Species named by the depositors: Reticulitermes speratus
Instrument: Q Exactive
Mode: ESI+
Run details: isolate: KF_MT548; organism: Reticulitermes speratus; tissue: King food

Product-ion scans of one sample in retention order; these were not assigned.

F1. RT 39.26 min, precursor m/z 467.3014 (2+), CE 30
m/z|intensité
73.029|12
80.055|14
86.611|7
87.045|12
89.061|100
91.592|29
131.071|6
133.086|94
134.089|9
177.112|33
290.809|7
320.156|8
847.244|9

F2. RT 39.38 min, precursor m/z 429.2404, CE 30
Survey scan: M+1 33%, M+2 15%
m/z|intensité
58.005|79
62.048|75
122.925|99
139.915|100

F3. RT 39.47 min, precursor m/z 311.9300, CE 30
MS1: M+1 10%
m/z|intensité
57.907|37
62.983|44
73.103|35
91.055|100
98.985|45
106.952|42
112.896|45
149.024|97
176.876|94
250.958|38
251.048|83

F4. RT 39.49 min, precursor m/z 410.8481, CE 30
m/z|intensité
58.929|7
106.951|7
112.896|8
122.925|100
139.915|20
157.920|6
190.912|9

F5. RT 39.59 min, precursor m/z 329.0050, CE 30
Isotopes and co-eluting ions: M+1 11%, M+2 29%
m/z|intensité
98.985|100
116.995|3
124.923|3
159.042|8
174.992|9
176.990|4

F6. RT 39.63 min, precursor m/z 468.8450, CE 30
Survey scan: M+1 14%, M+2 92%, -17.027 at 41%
m/z|intensité
112.896|100
122.925|47
133.086|47
249.939|37
288.030|36
294.067|42

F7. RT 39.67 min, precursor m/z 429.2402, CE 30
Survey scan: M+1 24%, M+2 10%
m/z|intensité
91.057|47
92.020|49
116.109|62
122.925|74
124.923|67
139.915|100
140.151|57
167.156|56
181.859|50
187.830|51

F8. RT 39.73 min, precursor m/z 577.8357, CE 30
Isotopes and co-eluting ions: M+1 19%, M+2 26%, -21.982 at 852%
m/z|intensité
87.080|39
112.117|41
122.925|100
256.967|40
449.057|48

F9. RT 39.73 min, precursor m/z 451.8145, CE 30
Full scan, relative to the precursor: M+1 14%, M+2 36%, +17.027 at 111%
m/z|intensité
57.034|31
75.045|42
90.906|19
93.055|100
112.896|41
116.068|20
150.055|26
274.187|22
366.158|24
405.114|21
417.170|26

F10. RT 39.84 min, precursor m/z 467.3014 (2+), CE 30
m/z|intensité
73.029|12
76.734|7
87.045|12
89.060|100
89.653|8
91.592|30
100.558|6
102.068|17
133.086|67
177.113|24
339.417|8
433.162|11

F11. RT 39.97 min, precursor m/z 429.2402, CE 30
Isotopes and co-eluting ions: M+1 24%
m/z|intensité
69.981|71
78.875|82
122.926|97
139.915|100
211.067|78
219.909|99
397.431|86

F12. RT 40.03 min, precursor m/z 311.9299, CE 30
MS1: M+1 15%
m/z|intensité
77.900|30
90.977|47
91.055|100
98.985|39
106.951|59
149.024|53
176.874|48
251.048|54
295.891|40
